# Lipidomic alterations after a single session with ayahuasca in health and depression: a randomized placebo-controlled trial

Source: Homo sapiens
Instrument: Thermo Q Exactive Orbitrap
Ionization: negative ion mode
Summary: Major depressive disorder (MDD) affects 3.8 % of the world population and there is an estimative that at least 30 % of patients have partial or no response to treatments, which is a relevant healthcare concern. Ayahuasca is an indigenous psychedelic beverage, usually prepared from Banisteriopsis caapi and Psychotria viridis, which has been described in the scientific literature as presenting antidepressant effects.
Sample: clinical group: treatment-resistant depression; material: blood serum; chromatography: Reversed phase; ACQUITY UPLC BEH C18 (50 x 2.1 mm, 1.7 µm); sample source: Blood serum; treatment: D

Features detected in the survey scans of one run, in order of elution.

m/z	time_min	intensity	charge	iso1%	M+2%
305.0230	0.70	2.1e5	-	-	-
336.9638	0.70	1.9e5	-	-	-
141.0220	0.70	1.7e5	-	-	-
148.9700	0.70	1.5e5	-	-	-
276.9429	0.70	1.4e5	-	-	-
147.9629	0.70	1.3e5	-	-	-
255.9602	0.70	1.2e5	-	-	-
381.0088	0.70	1.2e5	-	-	-
125.0431	0.70	1.1e5	-	-	-
143.9913	0.70	9.9e4	-	-	-
187.1339	0.70	9.4e4	-	-	-
171.9810	0.71	3.9e5	-	-	-
141.0102	0.71	3.2e5	-	-	-
290.9054	0.73	4.2e5	-	-	-
330.8611	0.73	3.1e5	-	-	-
133.9917	0.74	3.0e5	-	-	-
254.9816	0.74	2.7e5	-	-	-
297.1703	0.74	2.3e5	-	-	-
251.9805	0.74	2.2e5	-	-	-
285.2068	0.74	1.7e5	-	-	-
468.6902	0.74	1.6e5	-	-	-
357.0072	0.74	1.6e5	-	-	-
412.7289	0.74	1.5e5	-	-	-
162.8390	0.75	5.4e5	-	-	-
191.0197	0.75	5.1e5	-	-	-
197.8079	0.75	4.2e5	-	-	-
171.8316	0.75	3.9e5	-	-	-
195.8107	0.75	3.9e5	-	-	-
153.8684	0.75	3.7e5	-	-	-
425.0531	0.75	3.1e5	-	-	-
204.9811	0.75	3.0e5	-	-	-
203.0020	0.75	2.5e5	-	-	-
155.8656	0.75	2.5e5	-	-	-
188.0563	0.75	2.5e5	-	-	-
203.0561	0.75	2.4e5	-	-	-
281.9732	0.75	2.2e5	-	-	-
168.9140	0.75	2.1e5	-	-	-
376.7902	0.75	1.9e5	-	-	-
112.9993	0.75	1.9e5	-	-	-
140.9863	0.75	1.8e5	-	-	-
141.0030	0.75	1.7e5	-	-	-
427.0501	0.75	1.7e5	-	-	-
240.9809	0.75	1.7e5	-	-	-
387.1654	0.75	1.7e5	-	-	-
312.9081	0.75	1.5e5	-	-	-
443.2423	0.75	1.5e5	-	-	-
341.1602	0.75	1.5e5	-	-	-
255.8814	0.75	1.4e5	-	-	-
146.9593	0.75	1.4e5	-	-	-
202.0720	0.75	1.3e5	-	-	-
323.0208	0.75	1.3e5	-	-	-
213.1130	0.75	1.2e5	-	-	-
296.8115	0.75	1.2e5	-	-	-
269.0237	0.75	1.1e5	-	-	-
437.1448	0.76	5.7e5	-	-	-
236.8561	0.76	5.4e5	-	-	-
216.9092	0.76	5.4e5	-	-	-
202.9970	0.76	4.6e5	-	-	-
243.0871	0.76	4.5e5	-	-	-
230.0166	0.76	4.4e5	-	-	-
129.0193	0.76	4.2e5	-	-	-
257.1030	0.76	4.2e5	-	-	-
163.0876	0.76	3.9e5	-	-	-
144.9620	0.76	3.8e5	-	-	-
294.8146	0.76	3.7e5	-	-	-
383.1533	0.76	3.4e5	-	-	-
248.9450	0.76	3.3e5	-	-	-
199.0109	0.76	3.3e5	-	-	-
212.8773	0.76	3.3e5	-	-	-
385.1686	0.76	3.2e5	-	-	-
115.0037	0.76	3.2e5	-	-	-
183.0159	0.76	3.1e5	-	-	-
146.8666	0.76	3.0e5	-	-	-
174.0406	0.76	2.9e5	-	-	-
153.0192	0.76	2.8e5	-	-	-
144.8696	0.76	2.8e5	-	-	-
246.9471	0.76	2.6e5	-	-	-
260.8730	0.76	2.3e5	-	-	-
273.1344	0.76	2.3e5	-	-	-
164.8395	0.76	2.2e5	-	-	-
697.2711	0.76	2.1e5	-	-	-
289.1292	0.76	1.7e5	-	-	-
215.0560	0.76	1.7e5	-	-	-
219.0509	0.76	1.6e5	-	-	-
201.0404	0.76	1.5e5	-	-	-
152.9862	0.76	1.4e5	-	-	-
213.0767	0.76	1.4e5	-	-	-
247.0820	0.76	1.3e5	-	-	-
274.8681	0.76	1.2e5	-	-	-
170.9110	0.76	1.2e5	-	-	-
285.1343	0.76	1.1e5	-	-	-
180.8595	0.76	1.1e5	-	-	-
181.0137	0.76	1.0e5	-	-	-
238.8530	0.76	9.7e4	-	-	-
285.0977	0.76	9.3e4	-	-	-
131.0349	0.77	5.9e5	-	-	-
165.0192	0.77	5.4e5	-	-	-
213.0221	0.77	4.7e5	-	-	-
185.0566	0.77	4.7e5	-	-	-
263.1036	0.77	4.1e5	-	-	-
292.8179	0.77	3.8e5	-	-	-
231.0871	0.77	3.5e5	-	-	-
385.1501	0.77	3.4e5	-	-	-
214.8743	0.77	3.3e5	-	-	-
124.0152	0.77	3.3e5	-	-	-
210.8421	0.77	3.2e5	-	-	-
154.8808	0.77	3.2e5	-	-	-
117.0194	0.77	3.2e5	-	-	-
239.0925	0.77	3.1e5	-	-	-
194.0458	0.77	3.0e5	-	-	-
199.0609	0.77	2.9e5	-	-	-
335.0493	0.77	2.8e5	-	-	-
224.9795	0.77	2.7e5	-	-	-
217.1079	0.77	2.7e5	-	-	-
229.0714	0.77	2.6e5	-	-	-
220.9412	0.77	2.6e5	-	-	-
227.0925	0.77	2.5e5	-	-	-
229.1079	0.77	2.5e5	-	-	-
219.0873	0.77	2.4e5	-	-	-
445.2076	0.77	2.4e5	-	-	-
567.2070	0.77	2.4e5	-	-	-
481.1846	0.77	2.3e5	-	-	-
199.8048	0.77	2.3e5	-	-	-
515.2121	0.77	2.3e5	-	-	-
273.0979	0.77	2.3e5	-	-	-
259.0821	0.77	2.3e5	-	-	-
203.0924	0.77	2.2e5	-	-	-
177.0403	0.77	2.2e5	-	-	-
191.0560	0.77	2.2e5	-	-	-
208.8453	0.77	2.1e5	-	-	-
195.0523	0.77	2.1e5	-	-	-
229.1442	0.77	2.1e5	-	-	-
235.0610	0.77	2.0e5	-	-	-
287.1134	0.77	1.9e5	-	-	-
317.1238	0.77	1.9e5	-	-	-
575.2708	0.77	1.9e5	-	-	-
350.7761	0.77	1.8e5	-	-	-
241.0715	0.77	1.7e5	-	-	-
252.9146	0.77	1.7e5	-	-	-
436.7454	0.77	1.7e5	-	-	-
319.1395	0.77	1.6e5	-	-	-
410.7315	0.77	1.6e5	-	-	-
204.9940	0.77	1.6e5	-	-	-
143.0348	0.77	1.5e5	-	-	-
205.0717	0.77	1.5e5	-	-	-
197.0817	0.77	1.5e5	-	-	-
470.6872	0.77	1.4e5	-	-	-
296.8497	0.77	1.4e5	-	-	-
528.6458	0.77	1.2e5	-	-	-
247.1186	0.77	1.2e5	-	-	-
329.1605	0.77	1.1e5	-	-	-
269.1394	0.77	1.1e5	-	-	-
247.0454	0.77	1.1e5	-	-	-
241.1444	0.77	1.0e5	-	-	-
259.1550	0.77	9.5e4	-	-	-
270.7979	0.78	5.2e5	-	-	-
175.0975	0.78	5.1e5	-	-	-
266.8039	0.78	4.8e5	-	-	-
132.9542	0.78	4.7e5	-	-	-
173.0818	0.78	4.4e5	-	-	-
351.1213	0.78	4.1e5	-	-	-
147.0298	0.78	3.9e5	-	-	-
160.0614	0.78	3.7e5	-	-	-
161.0455	0.78	3.6e5	-	-	-
201.0767	0.78	3.0e5	-	-	-
193.0351	0.78	2.8e5	-	-	-
217.0715	0.78	2.6e5	-	-	-
326.7594	0.78	2.6e5	-	-	-
272.7950	0.78	2.4e5	-	-	-
352.7732	0.78	2.4e5	-	-	-
328.7562	0.78	2.1e5	-	-	-
163.0248	0.78	2.0e5	-	-	-
243.1598	0.78	2.0e5	-	-	-
354.7704	0.78	1.9e5	-	-	-
159.0297	0.78	1.9e5	-	-	-
526.6487	0.78	1.6e5	-	-	-
275.1136	0.78	1.6e5	-	-	-
271.1186	0.78	1.4e5	-	-	-
116.0353	0.78	1.3e5	-	-	-
313.1291	0.78	1.3e5	-	-	-
317.1600	0.78	1.3e5	-	-	-
384.7181	0.78	1.2e5	-	-	-
324.7620	0.78	1.2e5	-	-	-
313.1650	0.78	1.1e5	-	-	-
315.1448	0.80	5.2e5	-	-	-
181.0505	0.80	4.9e5	-	-	-
176.9006	0.80	3.9e5	-	-	-
215.0922	0.80	3.4e5	-	-	-
171.0661	0.80	3.3e5	-	-	-
258.9159	0.80	2.5e5	-	-	-
211.0974	0.80	1.8e5	-	-	-
138.8900	0.80	1.5e5	-	-	-
227.1289	0.80	1.5e5	-	-	-
127.0764	0.80	1.5e5	-	-	-
178.8973	0.80	1.4e5	-	-	-
386.7147	0.80	1.3e5	-	-	-
336.8934	0.81	4.4e5	-	-	-
178.9630	0.81	3.7e5	-	-	-
267.1236	0.81	3.5e5	-	-	-
272.8831	0.81	3.1e5	-	-	-
230.9163	0.81	2.2e5	-	-	-
198.9755	0.81	2.2e5	-	-	-
186.1135	0.81	1.7e5	-	-	-
137.0355	0.81	1.6e5	-	-	-
337.1057	0.81	9.8e4	-	-	-
200.9450	0.82	5.2e5	-	-	-
185.0818	0.82	5.1e5	-	-	-
330.9555	0.82	4.2e5	-	-	-
380.0324	0.82	3.5e5	-	-	-
251.9984	0.82	3.1e5	-	-	-
406.9356	0.82	1.8e5	-	-	-
350.8496	0.82	1.7e5	-	-	-
149.0606	0.82	1.6e5	-	-	-
362.9813	0.82	1.5e5	-	-	-
188.0715	0.82	1.3e5	-	-	-
141.0214	0.83	4.2e5	-	-	-
140.9128	0.83	2.8e5	-	-	-
131.0712	0.83	2.6e5	-	-	-
135.0451	0.83	2.4e5	-	-	-
282.9481	0.83	1.9e5	-	-	-
142.9097	0.83	1.8e5	-	-	-
145.0869	0.83	1.2e5	-	-	-
125.8999	0.84	1.7e5	-	-	-
498.9300	0.84	1.4e5	-	-	-
141.0109	0.86	5.1e5	-	-	-
213.0256	0.86	2.0e5	-	-	-
146.9593	0.86	1.7e5	-	-	-
173.1181	0.86	1.7e5	-	-	-
147.9629	0.86	1.7e5	-	-	-
469.0288	0.86	1.5e5	-	-	-
155.1077	0.86	1.0e5	-	-	-
141.0055	0.86	9.8e4	-	-	-
250.0306	0.86	9.7e4	-	-	-
311.1401	0.87	4.3e5	-	-	-
103.0401	0.87	4.0e5	-	-	-
163.0763	0.87	3.0e5	-	-	-
101.0607	0.87	1.8e5	-	-	-
223.0951	0.87	1.7e5	-	-	-
185.0437	0.87	1.6e5	-	-	-
309.1707	0.87	1.5e5	-	-	-
221.0801	0.87	1.4e5	-	-	-
263.0123	0.87	1.1e5	-	-	-
231.0232	0.87	1.1e5	-	-	-
209.9689	0.88	5.2e5	-	-	-
291.0075	0.88	2.2e5	-	-	-
197.9631	0.88	2.0e5	-	-	-
148.9798	0.88	1.8e5	-	-	-
187.1338	0.88	1.3e5	-	-	-
188.0175	0.88	1.3e5	-	-	-
329.0166	0.88	9.6e4	-	-	-
269.1312	0.89	5.6e5	1	20	-
375.1784	0.89	5.2e5	1	23	-
236.1052	0.89	4.8e5	-	-	-
262.9895	0.89	4.6e5	-	-	-
242.1761	0.89	3.7e5	-	-	-
221.1545	0.89	3.4e5	-	-	-
148.9700	0.89	2.9e5	-	-	-
378.1529	0.89	2.8e5	1	37	-
215.1286	0.89	2.3e5	-	-	-
144.0276	0.89	1.8e5	-	-	-
165.0919	0.89	1.7e5	-	-	-
253.0303	0.89	1.6e5	-	-	-
220.1462	0.89	1.4e5	-	-	-
230.0280	0.89	1.2e5	-	-	-
257.0518	0.89	1.0e5	-	-	-
351.1341	0.89	9.9e4	-	-	-
239.1287	0.90	4.8e5	-	-	-
315.1808	0.90	2.4e5	-	-	-
141.0627	0.90	2.3e5	-	-	-
340.9666	0.90	1.8e5	-	-	-
195.1389	0.90	1.7e5	-	-	-
449.1497	0.90	1.5e5	-	-	-
247.0134	0.90	1.5e5	-	-	-
396.8760	0.90	1.4e5	-	-	-
440.9489	0.90	1.3e5	-	-	-
305.0365	0.90	1.0e5	-	-	-
157.0116	0.90	1.0e5	-	-	-
329.2332	0.90	9.7e4	-	-	-
140.9731	0.92	2.6e5	-	-	-
148.9910	0.92	1.4e5	-	-	-
463.0121	0.92	1.1e5	-	-	-
335.0332	0.92	1.1e5	-	-	-
260.9803	0.93	1.1e5	-	-	-
287.0443	0.93	1.1e5	-	-	-
473.2387	0.93	1.0e5	-	-	-
172.9499	0.93	1.0e5	-	-	-
141.0611	0.94	2.6e5	-	-	-
209.0042	0.94	2.2e5	-	-	-
141.0258	0.94	1.4e5	-	-	-
127.8972	0.94	1.2e5	-	-	-
279.0387	0.95	5.5e5	-	-	-
131.0349	0.95	5.3e5	-	-	-
243.0619	0.95	4.5e5	-	-	-
306.0577	0.95	4.1e5	-	-	-
149.0453	0.95	4.0e5	-	-	-
321.0800	0.95	2.9e5	-	-	-
263.0179	0.95	2.8e5	-	-	-
281.0360	0.95	1.8e5	-	-	-
261.0590	0.95	1.7e5	-	-	-
125.0244	0.95	1.6e5	-	-	-
389.1169	0.95	1.5e5	-	-	-
616.8225	0.95	9.3e4	-	-	-
199.0378	0.96	4.4e5	-	-	-
307.1139	0.96	3.5e5	-	-	-
239.0958	0.96	3.3e5	-	-	-
323.1709	0.96	2.2e5	-	-	-
141.0243	0.96	2.2e5	-	-	-
125.9000	0.96	1.9e5	-	-	-
293.0487	0.96	1.9e5	-	-	-
163.0611	0.96	1.8e5	-	-	-
415.8866	0.96	1.3e5	-	-	-
298.9896	0.96	1.3e5	-	-	-
265.0145	0.96	1.0e5	-	-	-
165.0407	0.96	9.5e4	-	-	-
178.0954	0.96	9.3e4	-	-	-
265.1478	0.98	4.0e5	-	-	-
221.0665	0.98	2.5e5	-	-	-
169.1232	0.98	2.2e5	-	-	-
195.0866	0.98	1.3e5	-	-	-
301.0775	0.98	1.2e5	-	-	-
345.0153	0.98	1.1e5	-	-	-
340.2028	0.99	1.1e5	-	-	-
500.9155	0.99	1.1e5	-	-	-
135.0313	1.00	5.4e5	-	-	-
467.1916	1.00	2.8e5	-	-	-
666.0591	1.00	2.4e5	1	51	-
418.9668	1.00	2.4e5	-	-	-
277.1807	1.00	1.9e5	-	-	-
114.9362	1.00	1.4e5	-	-	-
433.2076	1.00	1.3e5	-	-	-
212.8346	1.00	1.0e5	-	-	-
358.9452	1.01	3.5e5	-	-	-
151.0399	1.01	3.5e5	-	-	-
181.0712	1.01	2.9e5	-	-	-
217.0480	1.01	2.8e5	-	-	-
407.1709	1.01	1.6e5	-	-	-
172.9500	1.01	1.1e5	-	-	-
275.9712	1.01	1.0e5	-	-	-
141.0112	1.03	5.0e5	-	-	-
306.0264	1.03	2.0e5	-	-	-
125.9000	1.03	1.4e5	-	-	-
283.1183	1.03	1.2e5	-	-	-
136.0165	1.03	1.0e5	-	-	-
171.0199	1.03	9.3e4	-	-	-
224.0232	1.04	2.5e5	-	-	-
478.9336	1.04	2.0e5	-	-	-
496.8897	1.04	1.7e5	-	-	-
301.1443	1.04	1.3e5	-	-	-
654.8078	1.04	1.3e5	-	-	-
163.0399	1.04	1.2e5	-	-	-
373.0102	1.04	1.2e5	-	-	-
213.0556	1.04	1.1e5	-	-	-
277.1080	1.05	4.6e5	-	-	-
357.1554	1.05	3.0e5	-	-	-
816.5761	1.05	3.0e5	1	66	-
146.0246	1.05	2.7e5	-	-	-
248.1039	1.05	1.7e5	-	-	-
376.8911	1.05	1.5e5	-	-	-
218.9632	1.05	1.3e5	-	-	-
517.2050	1.05	1.3e5	-	-	-
335.1078	1.05	1.1e5	-	-	-
343.1393	1.05	1.0e5	-	-	-
262.0697	1.06	3.6e5	-	-	-
514.3241	1.06	3.2e5	-	-	-
487.3054	1.06	2.7e5	-	-	-
333.1109	1.06	2.4e5	-	-	-
144.0275	1.06	2.3e5	-	-	-
304.9640	1.06	1.5e5	-	-	-
183.1388	1.06	1.2e5	-	-	-
141.0259	1.06	1.2e5	-	-	-
263.0124	1.06	1.1e5	-	-	-
241.1807	1.06	1.1e5	-	-	-
449.0975	1.06	9.6e4	-	-	-
357.1915	1.06	9.4e4	-	-	-
112.0516	1.08	4.3e5	-	-	-
275.0261	1.08	2.4e5	-	-	-
474.8536	1.08	2.4e5	-	-	-
356.9757	1.08	1.3e5	-	-	-
265.0442	1.08	1.3e5	-	-	-
393.1711	1.08	1.3e5	-	-	-
125.0431	1.08	1.3e5	-	-	-
237.1493	1.08	1.0e5	-	-	-
480.1872	1.09	4.8e5	1	38	-
463.1975	1.09	2.5e5	-	-	-
181.0094	1.09	1.8e5	-	-	-
421.2243	1.09	1.5e5	-	-	-
294.9424	1.09	1.1e5	-	-	-
149.0094	1.09	1.1e5	-	-	-
470.2788	1.09	1.0e5	-	-	-
140.9718	1.10	2.6e5	-	-	-
467.3119	1.10	1.9e5	-	-	-
220.9958	1.10	1.3e5	-	-	-
172.9654	1.10	1.2e5	-	-	-
139.0231	1.10	1.0e5	-	-	-
165.0407	1.10	9.6e4	-	-	-
285.0857	1.11	2.8e5	-	-	-
396.1458	1.11	1.3e5	-	-	-
375.1666	1.11	1.3e5	-	-	-
176.9494	1.11	1.3e5	-	-	-
175.9538	1.11	1.1e5	-	-	-
